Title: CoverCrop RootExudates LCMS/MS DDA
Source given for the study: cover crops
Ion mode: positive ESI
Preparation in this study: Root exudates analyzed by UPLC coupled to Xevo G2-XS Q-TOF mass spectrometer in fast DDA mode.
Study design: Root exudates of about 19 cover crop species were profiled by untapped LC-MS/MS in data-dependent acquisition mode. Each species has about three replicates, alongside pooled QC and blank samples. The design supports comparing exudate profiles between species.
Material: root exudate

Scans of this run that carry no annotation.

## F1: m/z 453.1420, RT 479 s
149.0279 : 337
159.1217 : 389
165.0316 : 376
165.0410 : 337
167.1489 : 350
186.9037 : 441
196.1771 : 454
197.1398 : 467
225.0810 : 584
233.1179 : 337
248.1682 : 558
278.9628 : 350
287.1572 : 765
297.1852 : 337
308.1769 : 493
353.1888 : 675
392.2267 : 999
399.2957 : 752
408.2328 : 688
412.2854 : 454
417.7438 : 402
435.3128 : 415

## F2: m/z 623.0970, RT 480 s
87.1038 : 111
149.0276 : 230
171.0135 : 214
207.0394 : 76
207.0663 : 999
208.0829 : 127
229.0451 : 560
229.0550 : 354
230.0477 : 88
331.1791 : 127
355.2126 : 105
399.3137 : 70
417.0572 : 240
424.2217 : 74
435.1129 : 212
436.1218 : 102
439.1711 : 94
439.2955 : 99
457.0963 : 105
458.0906 : 137
496.2252 : 109
541.1811 : 74

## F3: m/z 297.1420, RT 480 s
107.0831 : 140
107.0896 : 130
121.0989 : 280
121.1063 : 216
131.0854 : 195
135.0823 : 213
149.0943 : 120
159.1160 : 229
159.1243 : 174
172.0739 : 201
172.0848 : 270
177.1283 : 999
186.0884 : 180
195.1168 : 129
205.1231 : 369
205.1317 : 154
211.1233 : 249
223.1157 : 120
224.1069 : 288
227.1129 : 148
228.1207 : 187
280.1716 : 314

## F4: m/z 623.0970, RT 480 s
149.0250 : 459
169.1206 : 93
179.1162 : 108
207.0621 : 659
207.0760 : 999
229.0496 : 699
253.1629 : 249
292.2256 : 105
313.1874 : 129
391.2991 : 156
417.0475 : 111
435.1100 : 183
457.0892 : 192
458.1031 : 177
493.1915 : 105
530.2322 : 114
542.0201 : 105
564.3481 : 108
568.3244 : 99
580.1227 : 174
582.2800 : 102
606.3318 : 213

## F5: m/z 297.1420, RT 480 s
105.0748 : 99
111.0903 : 131
121.1016 : 459
135.0801 : 165
141.0863 : 107
149.1299 : 124
159.1195 : 309
167.0911 : 107
172.0778 : 220
177.1281 : 999
186.0878 : 147
186.0964 : 124
205.1226 : 520
213.1358 : 107
214.1357 : 114
228.1091 : 160
233.1214 : 101
240.1689 : 136
242.1156 : 123
255.1760 : 114
280.1677 : 300
280.1815 : 140

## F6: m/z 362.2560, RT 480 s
280.2065 : 999
281.2101 : 172

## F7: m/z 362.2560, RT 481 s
280.2058 : 999
281.2139 : 94
304.2359 : 31

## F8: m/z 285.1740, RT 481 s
95.0837 : 494
99.0876 : 356
105.0762 : 345
109.1096 : 413
133.1101 : 310
155.0868 : 299
157.1041 : 482
171.1212 : 494
172.1194 : 345
173.1243 : 413
175.0774 : 597
176.1058 : 425
181.0923 : 425
198.1334 : 574
199.1555 : 402
201.1624 : 517
214.1640 : 999
229.1077 : 448
229.1342 : 884
267.2069 : 356
268.0389 : 390
268.3168 : 299

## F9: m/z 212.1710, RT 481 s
83.0879 : 41
84.0079 : 46
88.0695 : 66
88.0759 : 200
88.9626 : 45
89.0350 : 54
92.0584 : 46
102.0898 : 35
112.1129 : 48
124.9961 : 48
128.0605 : 37
130.1246 : 999
130.1344 : 132
130.9359 : 63
131.1230 : 136
143.0859 : 37
155.0785 : 37
171.1155 : 87
182.0944 : 46
185.1442 : 52
198.1145 : 41
198.1246 : 37

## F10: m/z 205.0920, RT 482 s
77.0405 : 278
81.0720 : 198
91.0541 : 859
92.0579 : 255
105.0710 : 999
107.0883 : 590
117.0688 : 164
119.0849 : 423
119.0917 : 272
121.0984 : 279
121.1061 : 313
129.0707 : 706
129.0779 : 203
131.0839 : 288
135.0731 : 143
135.0821 : 313
135.1149 : 140
135.1225 : 146
144.0977 : 559
145.1023 : 180
149.0959 : 597
159.1205 : 351

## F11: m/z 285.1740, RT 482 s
95.0869 : 397
127.0526 : 320
157.1027 : 423
169.0925 : 307
171.0886 : 500
189.0935 : 487
197.1355 : 487
199.1013 : 307
203.0171 : 333
203.1024 : 397
203.1156 : 320
205.1670 : 423
207.1220 : 359
208.1232 : 564
212.1516 : 487
219.1222 : 564
226.1827 : 397
227.1245 : 397
241.1872 : 474
257.1396 : 333
258.0770 : 320
267.1816 : 999

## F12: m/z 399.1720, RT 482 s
153.1239 : 382
166.1581 : 314
198.1346 : 326
235.1576 : 528
239.1178 : 382
239.2312 : 573
240.1354 : 314
240.2442 : 393
271.0767 : 573
279.0596 : 415
281.1397 : 426
283.1125 : 774
283.1302 : 763
287.0913 : 539
297.1277 : 884
297.1459 : 483
298.1366 : 348
327.1572 : 579
343.1324 : 774
356.2681 : 999
359.2106 : 573
381.2954 : 460

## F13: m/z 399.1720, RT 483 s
79.0579 : 177
142.0761 : 253
166.1219 : 147
170.1148 : 206
182.1153 : 241
197.0947 : 230
207.1030 : 165
214.0899 : 177
225.0696 : 159
250.8337 : 183
258.0406 : 153
269.1351 : 377
271.0835 : 236
271.1325 : 189
283.1115 : 383
301.0655 : 153
318.2938 : 359
327.1424 : 999
327.1548 : 560
328.1435 : 300
343.1447 : 453
358.2299 : 159

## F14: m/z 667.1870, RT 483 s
121.0302 : 173
149.0273 : 310
156.1084 : 173
265.1134 : 618
265.1207 : 229
271.1309 : 186
280.0370 : 186
337.1893 : 223
338.2090 : 173
353.1680 : 277
377.7303 : 217
390.2438 : 192
453.1197 : 163
468.7242 : 192
471.1620 : 999
471.1816 : 438
472.1685 : 266
509.3345 : 167
601.1362 : 173
621.3445 : 167
646.9055 : 378
650.2142 : 427

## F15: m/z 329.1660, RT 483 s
119.0941 : 50
121.0700 : 36
121.0997 : 55
131.0854 : 31
149.0967 : 95
149.1300 : 83
149.1370 : 57
159.1166 : 158
163.1171 : 50
177.1270 : 872
177.1349 : 308
178.1326 : 87
187.1165 : 39
205.1226 : 999
206.1283 : 67
215.1198 : 30
237.1525 : 37
311.1618 : 58
311.1738 : 41

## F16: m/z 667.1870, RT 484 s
112.1109 : 141
207.0672 : 179
219.9944 : 166
229.0651 : 141
234.1306 : 158
265.1087 : 999
315.1534 : 188
337.1973 : 278
338.1402 : 282
350.7712 : 166
353.1778 : 235
354.1747 : 171
409.2359 : 149
437.3681 : 312
443.1331 : 273
443.2272 : 226
453.1241 : 179
471.1500 : 168
471.1643 : 600
505.1490 : 171
541.0743 : 149
649.3384 : 171

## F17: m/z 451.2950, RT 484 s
268.2642 : 999
269.2714 : 121
411.2019 : 170

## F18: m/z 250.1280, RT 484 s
93.0747 : 111
93.0790 : 95
94.0810 : 182
119.0872 : 164
125.0374 : 306
127.0125 : 86
131.0864 : 204
145.1010 : 167
147.0253 : 161
204.0859 : 127
208.1121 : 392
208.1210 : 319
208.1342 : 148
209.1145 : 114
218.0924 : 83
220.1085 : 188
221.1168 : 719
221.1296 : 331
222.1181 : 99
222.1343 : 364
235.0581 : 182
235.1351 : 999

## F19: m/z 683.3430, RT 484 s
123.0489 : 136
139.9258 : 62
241.1999 : 62
266.1807 : 76
271.1747 : 78
307.1350 : 87
353.1776 : 999
354.1780 : 156
395.0744 : 74
448.2437 : 71
455.2237 : 67
460.3508 : 62
533.2507 : 65
533.3617 : 69
535.2673 : 125
538.3130 : 80
602.2283 : 78
626.3497 : 80
628.8489 : 67
655.0151 : 98
657.3766 : 67
683.3417 : 136

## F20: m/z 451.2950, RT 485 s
268.2641 : 999
269.2685 : 130
411.1988 : 236

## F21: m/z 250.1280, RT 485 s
99.0476 : 74
108.0562 : 108
114.9534 : 79
117.0721 : 82
119.0887 : 72
131.0833 : 67
148.0019 : 74
149.1344 : 108
149.9144 : 233
158.0811 : 82
158.1058 : 70
159.1154 : 108
163.1175 : 154
175.0670 : 89
191.0721 : 70
208.1183 : 209
221.1073 : 149
221.1239 : 999
222.1220 : 82
222.1328 : 89
235.1371 : 411
236.1414 : 144

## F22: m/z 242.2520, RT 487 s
81.0766 : 200
91.0546 : 200
97.0973 : 153
107.1238 : 280
116.9218 : 213
117.0797 : 186
137.1355 : 223
143.0686 : 160
143.0860 : 166
155.0861 : 166
165.0762 : 240
184.1244 : 490
186.0880 : 659
186.1032 : 386
196.1317 : 160
199.1305 : 180
200.1070 : 846
212.1075 : 186
214.1215 : 999
224.1423 : 260
225.1566 : 180
227.1421 : 160

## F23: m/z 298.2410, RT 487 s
55.0463 : 282
69.0682 : 517
95.0928 : 547
97.0657 : 435
97.1070 : 329
107.0848 : 294
160.0963 : 353
181.1514 : 294
195.1255 : 740
197.1419 : 329
198.1107 : 317
198.1829 : 282
200.1283 : 282
211.0473 : 423
211.0747 : 695
212.1143 : 635
213.1218 : 296
228.1118 : 353
254.1047 : 282
265.0168 : 353
280.2658 : 999
282.0628 : 470

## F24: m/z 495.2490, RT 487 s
151.1192 : 476
195.0744 : 888
207.0684 : 666
207.1248 : 589
225.1621 : 396
247.0586 : 714
249.1253 : 492
259.1400 : 380
329.2350 : 698
330.2347 : 492
330.8480 : 571
337.0328 : 460
387.2159 : 999
410.1817 : 396
414.3430 : 444
437.2201 : 618
439.4084 : 460
440.0572 : 444
454.1525 : 571
459.2168 : 396
465.2269 : 476
478.3069 : 650

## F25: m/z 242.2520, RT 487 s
57.0748 : 103
65.0374 : 147
67.0580 : 116
95.0874 : 171
99.0313 : 154
109.1009 : 181
117.0756 : 113
119.0579 : 185
128.0670 : 106
151.1553 : 130
159.0183 : 127
166.0811 : 123
167.0822 : 123
181.0865 : 161
200.1096 : 663
208.1201 : 168
212.1075 : 187
212.1158 : 407
213.1114 : 130
214.1249 : 999
226.1201 : 216
227.1315 : 267

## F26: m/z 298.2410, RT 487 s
100.1137 : 248
101.0650 : 268
108.0936 : 387
128.9529 : 288
141.0583 : 268
142.0808 : 248
150.1324 : 268
163.1506 : 279
169.0686 : 258
178.1309 : 258
209.1296 : 298
213.1232 : 999
213.1337 : 373
215.1823 : 268
217.1225 : 327
239.1605 : 327
240.0926 : 308
244.1687 : 357
248.1520 : 248
263.1759 : 387
280.2165 : 576
280.2679 : 268

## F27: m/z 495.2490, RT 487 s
112.1206 : 954
113.1160 : 545
134.0595 : 636
173.1334 : 749
179.8699 : 840
181.0858 : 613
210.1569 : 590
226.0974 : 636
237.1547 : 568
268.1377 : 999
293.1683 : 772
293.2363 : 568
303.1646 : 931
364.1956 : 908
369.1391 : 840
379.1610 : 568
388.2171 : 613
424.3087 : 568
456.2403 : 568
465.2537 : 568
478.2703 : 908
479.3004 : 590

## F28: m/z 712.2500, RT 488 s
149.0246 : 43
207.0661 : 256
265.1083 : 999
266.1115 : 102
413.1266 : 33
472.1711 : 35

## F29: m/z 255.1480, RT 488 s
81.0689 : 462
95.0844 : 840
97.1075 : 507
107.0861 : 531
109.1014 : 531
115.0558 : 285
119.0907 : 484
121.1041 : 420
123.1159 : 674
135.1166 : 999
137.1400 : 270
149.1278 : 317
161.0548 : 404
182.1002 : 460
186.0920 : 309
195.0385 : 888
197.0379 : 262
200.0724 : 270
200.1060 : 333
205.1267 : 428
205.1952 : 389
213.1574 : 317

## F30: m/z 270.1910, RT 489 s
67.0606 : 102
81.0779 : 161
95.0882 : 172
105.0748 : 420
105.0793 : 143
122.0990 : 123
129.0748 : 133
131.0786 : 179
131.0866 : 98
150.0340 : 105
157.1022 : 102
170.9496 : 196
185.1126 : 215
185.1237 : 999
199.1458 : 256
209.1291 : 126
210.0986 : 116
212.1426 : 133
213.1595 : 172
216.1872 : 284
243.0824 : 119
245.1945 : 158

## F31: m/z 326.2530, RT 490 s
93.0337 : 358
109.0326 : 358
131.0902 : 343
139.0484 : 358
160.9000 : 373
161.0954 : 924
163.1148 : 417
182.9236 : 403
189.1038 : 805
207.0983 : 462
221.1302 : 373
226.8733 : 999
229.0542 : 462
245.1188 : 358
264.0015 : 880
267.0004 : 462
267.1183 : 731
267.1826 : 343
273.7644 : 417
280.1663 : 447
285.1172 : 363
320.0760 : 343

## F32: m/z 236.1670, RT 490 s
93.0676 : 161
94.0692 : 144
95.0838 : 250
107.0956 : 327
123.1229 : 250
125.0965 : 161
135.1091 : 110
150.0629 : 110
150.1040 : 170
153.0530 : 123
163.1134 : 216
165.0690 : 161
207.1057 : 161
208.1082 : 216
208.1261 : 165
220.0993 : 182
220.1133 : 564
221.1199 : 999
221.1349 : 435
222.1259 : 352
222.1445 : 187
231.7518 : 170

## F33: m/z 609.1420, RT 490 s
154.0697 : 403
182.1142 : 347
189.1279 : 416
193.1297 : 319
214.1135 : 333
221.1335 : 319
226.9514 : 999
228.1004 : 347
301.0817 : 666
334.0250 : 416
360.1078 : 458
388.2561 : 527
416.1815 : 444
526.2607 : 569
543.0438 : 333
550.2795 : 458
558.7465 : 333
570.3100 : 333
580.3157 : 347
581.1663 : 860
582.1744 : 458
597.1388 : 403

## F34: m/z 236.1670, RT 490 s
93.0542 : 194
93.0706 : 299
95.0977 : 201
107.0861 : 250
108.0920 : 215
111.1179 : 229
118.0232 : 229
120.9546 : 264
125.9951 : 292
129.0785 : 257
131.0907 : 299
135.0881 : 250
145.1057 : 236
161.0680 : 333
163.1586 : 250
164.1605 : 264
195.0933 : 451
197.1078 : 201
208.1162 : 563
221.1147 : 890
221.1288 : 999
222.1346 : 375

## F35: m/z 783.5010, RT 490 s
285.2317 : 10
334.2414 : 13
359.1625 : 9
384.2300 : 16
417.1666 : 10
461.1880 : 9
464.2871 : 10
470.0863 : 9
479.1194 : 9
520.1468 : 12
533.7876 : 9
544.3765 : 9
555.2985 : 9
561.1049 : 25
607.4235 : 9
613.5707 : 12
653.3195 : 9
695.7296 : 16
726.3965 : 9
735.4183 : 15
750.7087 : 21
783.5079 : 999

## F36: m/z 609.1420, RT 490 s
99.0534 : 999
140.0706 : 435
167.0384 : 645
187.1062 : 741
193.1310 : 709
229.0424 : 580
244.0950 : 596
247.1042 : 500
271.1305 : 516
289.2062 : 500
413.1314 : 645
441.1701 : 773
454.1128 : 467
493.3064 : 403
510.3928 : 403
511.1810 : 548
535.2313 : 693
567.3196 : 467
576.2739 : 564
580.3170 : 934
580.8083 : 435
581.1714 : 790

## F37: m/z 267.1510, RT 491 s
83.0870 : 296
105.0735 : 999
107.0882 : 187
109.0655 : 193
109.1021 : 541
135.1214 : 213
137.1313 : 206
150.1439 : 329
159.1175 : 303
161.1270 : 268
161.1354 : 398
188.9465 : 168
196.0640 : 303
197.0649 : 367
217.1961 : 696
225.1498 : 316
226.0749 : 277
239.1638 : 193
250.1618 : 921
252.1911 : 567
253.1809 : 174
253.1938 : 496

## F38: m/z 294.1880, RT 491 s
69.0689 : 205
95.0941 : 401
105.0719 : 335
122.1091 : 197
133.1104 : 303
135.1184 : 409
159.0880 : 999
161.0956 : 319
161.1319 : 197
179.0706 : 213
191.1100 : 205
193.0506 : 205
195.1006 : 237
203.1741 : 262
205.0854 : 295
207.0429 : 197
208.0836 : 335
225.0790 : 213
249.0991 : 548
266.1528 : 229
277.0950 : 327
279.1940 : 246

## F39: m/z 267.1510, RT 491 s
81.0740 : 303
91.0514 : 260
105.0722 : 281
109.1045 : 218
110.1003 : 218
119.0931 : 355
123.1204 : 415
133.1021 : 626
147.1145 : 999
159.1154 : 338
161.0979 : 394
161.1291 : 317
185.1346 : 401
187.1093 : 253
196.0531 : 267
217.1952 : 450
218.2136 : 303
224.1471 : 401
238.1569 : 260
249.0836 : 366
249.1763 : 500
250.1753 : 443

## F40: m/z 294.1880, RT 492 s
81.0695 : 266
93.0754 : 366
95.0856 : 654
107.0845 : 544
109.9873 : 422
135.0795 : 500
144.0386 : 433
157.0822 : 544
161.0334 : 455
161.0667 : 333
176.1409 : 266
183.0909 : 999
193.1506 : 300
200.2029 : 322
204.1893 : 599
210.0968 : 444
217.1904 : 277
223.1239 : 277
225.0976 : 544
238.1363 : 277
244.2960 : 444
276.1729 : 677

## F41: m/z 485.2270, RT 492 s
101.0594 : 393
149.0375 : 617
154.0432 : 382
188.0846 : 359
220.1384 : 281
228.1563 : 337
256.1470 : 314
276.0960 : 516
276.1207 : 292
279.0920 : 371
293.0952 : 438
305.1132 : 416
311.2011 : 292
328.2406 : 326
329.1873 : 999
345.1985 : 348
350.1884 : 326
358.1226 : 348
385.8779 : 326
425.9611 : 314
441.3243 : 449
462.0954 : 584

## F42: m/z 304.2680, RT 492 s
58.0657 : 69
91.0544 : 999
92.0551 : 38
212.2383 : 727
213.2411 : 51

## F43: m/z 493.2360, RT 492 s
111.0782 : 118
189.0141 : 338
189.0208 : 205
196.0590 : 118
209.1175 : 264
211.1175 : 460
212.1214 : 127
241.1198 : 168
269.2336 : 155
279.1791 : 187
281.1538 : 177
283.1520 : 146
308.0534 : 118
314.7616 : 141
335.2136 : 196
347.2656 : 150
352.0930 : 118
377.1745 : 137
385.2018 : 999
395.2434 : 583
418.1172 : 118
429.9973 : 187

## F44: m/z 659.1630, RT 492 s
101.0666 : 198
189.0599 : 234
207.0756 : 205
229.0464 : 595
229.0563 : 428
247.0573 : 560
266.1317 : 262
275.0987 : 212
338.0247 : 283
341.2214 : 227
363.0784 : 262
413.1234 : 999
435.1032 : 319
453.1221 : 623
494.3197 : 404
495.2103 : 298
511.7569 : 212
517.2946 : 453
523.2858 : 333
553.2952 : 234
601.1417 : 255
620.3309 : 333

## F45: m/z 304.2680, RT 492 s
91.0542 : 999
212.2390 : 717
213.2393 : 35
213.2502 : 38

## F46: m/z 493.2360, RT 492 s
94.0734 : 141
109.1066 : 158
134.9928 : 136
135.0767 : 213
135.0842 : 999
155.1108 : 128
159.0156 : 192
160.0674 : 209
189.0071 : 196
189.0172 : 379
189.0979 : 128
207.1810 : 175
209.1152 : 205
210.1249 : 149
211.1158 : 309
313.2407 : 162
335.2175 : 141
385.2101 : 542
394.2667 : 541
433.1872 : 132
446.7871 : 209
453.2892 : 192

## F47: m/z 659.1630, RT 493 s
133.0825 : 178
149.0241 : 120
207.0650 : 141
229.0500 : 999
236.1620 : 80
247.0717 : 169
265.1072 : 129
266.1109 : 221
325.0764 : 80
375.8423 : 86
413.1209 : 257
413.1400 : 417
435.1069 : 83
471.1641 : 153
494.2867 : 89
511.1482 : 280
512.1693 : 162
601.9387 : 101
615.4050 : 175
616.3569 : 175
645.3245 : 199
651.3800 : 95

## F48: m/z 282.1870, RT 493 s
107.0845 : 163
109.1040 : 168
134.0924 : 81
134.1028 : 90
135.1161 : 150
139.1170 : 316
145.1037 : 192
147.1169 : 87
151.0165 : 105
163.0445 : 84
163.1133 : 999
171.0993 : 118
185.1118 : 168
191.1219 : 81
196.1181 : 158
199.1382 : 115
199.1485 : 214
224.1465 : 152
226.1630 : 143
250.1311 : 109
252.1711 : 133
253.1572 : 96

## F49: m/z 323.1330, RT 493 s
94.0419 : 442
107.0895 : 471
121.1005 : 999
123.0874 : 285
138.0966 : 300
139.1145 : 314
147.1254 : 528
149.0650 : 357
151.1444 : 285
152.1225 : 357
156.9966 : 343
162.1331 : 285
173.0428 : 285
177.0939 : 285
222.1428 : 785
223.0987 : 814
224.0338 : 657
252.1543 : 300
276.9509 : 471
277.1943 : 357
280.1278 : 371
282.0854 : 314

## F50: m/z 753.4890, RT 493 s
260.1671 : 591
317.2347 : 530
335.1480 : 796
379.2429 : 652
408.2616 : 571
437.2145 : 612
448.2439 : 673
461.2234 : 652
472.1749 : 612
479.1702 : 591
483.2497 : 999
483.3236 : 673
515.2876 : 877
550.2885 : 632
608.5052 : 714
614.2740 : 591
652.7661 : 673
661.1201 : 796
736.4524 : 714
737.4228 : 755
740.0828 : 551
745.4774 : 694

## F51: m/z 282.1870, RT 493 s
93.0714 : 192
117.0690 : 137
121.1066 : 189
125.0599 : 144
134.0928 : 127
135.0829 : 416
153.0705 : 172
160.0778 : 137
163.1144 : 999
172.1174 : 158
177.0965 : 130
181.1641 : 117
184.1075 : 161
185.1225 : 498
191.1075 : 185
199.2352 : 120
208.1825 : 196
211.1444 : 103
213.1356 : 158
224.1146 : 137
267.1664 : 158
267.1975 : 137

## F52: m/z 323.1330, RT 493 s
107.0895 : 793
109.1038 : 380
111.0441 : 349
119.0947 : 523
121.0603 : 349
126.0863 : 999
128.0613 : 666
137.0969 : 349
145.1079 : 365
166.0921 : 380
167.0846 : 333
169.0776 : 365
179.1473 : 619
181.0749 : 349
187.0319 : 714
195.0748 : 428
213.1084 : 412
237.0806 : 444
237.1162 : 349
249.1481 : 444
249.1913 : 555
282.2378 : 476

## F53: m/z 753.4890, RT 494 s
133.0846 : 16
207.0651 : 31
225.0840 : 18
254.2031 : 15
294.1449 : 18
345.2099 : 20
361.1268 : 18
393.2389 : 27
407.2571 : 16
436.1439 : 29
437.3613 : 83
550.4771 : 25
560.2008 : 25
589.2181 : 26
601.2252 : 15
601.3322 : 20
664.7327 : 16
670.2393 : 17
712.9379 : 23
733.3800 : 17
735.5669 : 35
753.5001 : 999

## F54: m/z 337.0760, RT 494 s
108.0525 : 553
122.0763 : 553
123.0880 : 571
136.0522 : 446
147.1162 : 999
149.0614 : 481
151.0854 : 464
163.1487 : 500
165.0912 : 963
177.0944 : 481
191.1168 : 446
196.1440 : 446
207.1431 : 799
207.1587 : 571
220.1695 : 500
249.1424 : 642
249.8751 : 892
251.1122 : 571
255.1044 : 713
263.2017 : 928
297.1571 : 874
297.1982 : 464

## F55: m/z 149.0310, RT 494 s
77.0388 : 801
77.0466 : 154
78.0443 : 63
81.0689 : 40
91.0559 : 30
91.0619 : 63
95.0895 : 41
105.0349 : 999
105.0713 : 50
106.0353 : 126
134.0874 : 40

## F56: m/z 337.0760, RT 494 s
84.9616 : 660
91.0519 : 694
107.0867 : 525
109.0731 : 999
127.0383 : 491
135.0852 : 372
135.1250 : 559
150.1419 : 830
151.0740 : 406
151.0982 : 440
165.1379 : 593
181.0955 : 406
211.1508 : 491
219.1058 : 846
249.1518 : 593
263.1596 : 559
263.1779 : 525
264.1708 : 423
266.1794 : 508
277.1885 : 762
295.1773 : 660
295.2028 : 406

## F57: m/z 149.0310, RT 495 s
77.0391 : 999
77.0440 : 296
78.0434 : 50
98.0123 : 30
105.0338 : 996
107.0936 : 31

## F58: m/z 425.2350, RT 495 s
110.8643 : 433
126.0891 : 452
142.9455 : 509
146.1049 : 452
155.0699 : 471
161.1317 : 509
164.0649 : 452
237.1887 : 509
239.0248 : 584
250.9907 : 811
265.1133 : 622
266.1011 : 433
269.1469 : 528
283.1201 : 999
293.2172 : 622
299.1237 : 433
336.1933 : 886
344.1412 : 546
382.2948 : 773
385.1683 : 716
407.1896 : 490
407.3028 : 478

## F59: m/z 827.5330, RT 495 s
89.0595 : 12
173.0836 : 9
207.0807 : 11
257.2296 : 14
339.2087 : 10
401.7258 : 20
413.1449 : 26
471.1677 : 32
483.1367 : 16
497.2545 : 10
552.2516 : 9
572.3896 : 12
589.2612 : 13
735.3519 : 10
742.2215 : 9
744.9312 : 17
747.0624 : 10
749.2611 : 9
758.3145 : 12
782.2975 : 10
813.3055 : 10
827.5333 : 999

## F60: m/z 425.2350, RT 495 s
107.0889 : 387
112.0546 : 210
132.0780 : 177
134.0866 : 419
175.0860 : 201
207.0807 : 185
231.1385 : 218
239.1901 : 290
243.1159 : 210
268.9355 : 185
299.1213 : 210
305.1460 : 330
310.0906 : 459
343.1482 : 234
344.2212 : 266
349.1953 : 234
379.0904 : 234
396.3442 : 185
397.2102 : 201
397.2459 : 999
407.3046 : 201
409.2805 : 250

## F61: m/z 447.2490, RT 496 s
125.1411 : 999
134.1131 : 740
150.0698 : 426
160.1126 : 536
165.1272 : 444
165.9932 : 500
175.0857 : 703
184.0391 : 407
233.0887 : 444
249.1633 : 481
257.0800 : 444
260.1379 : 721
263.0865 : 518
265.1521 : 462
266.1528 : 518
269.0698 : 536
270.0800 : 611
277.1437 : 462
293.1628 : 481
303.1900 : 407
407.2608 : 481
411.1817 : 592

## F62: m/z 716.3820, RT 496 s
121.0995 : 33
219.1474 : 79
243.1605 : 22
250.1320 : 24
305.1628 : 50
330.1322 : 25
417.3097 : 25
422.2297 : 28
428.2844 : 26
437.2437 : 43
527.2021 : 30
536.1444 : 28
537.6334 : 28
552.9304 : 34
576.5289 : 28
595.0448 : 28
626.8763 : 23
676.9157 : 28
698.4026 : 27
699.4492 : 31
699.9100 : 43
716.3918 : 999

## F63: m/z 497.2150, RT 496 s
110.0320 : 176
143.0424 : 67
207.0792 : 92
209.0793 : 66
210.0889 : 999
211.0938 : 97
224.2437 : 80
228.0943 : 47
239.1268 : 64
252.1412 : 52
287.2023 : 47
309.1293 : 74
311.1403 : 109
311.1556 : 64
324.0099 : 53
327.9657 : 76
334.1912 : 66
334.2202 : 73
355.6717 : 87
379.6900 : 57
393.3111 : 53
479.2171 : 56
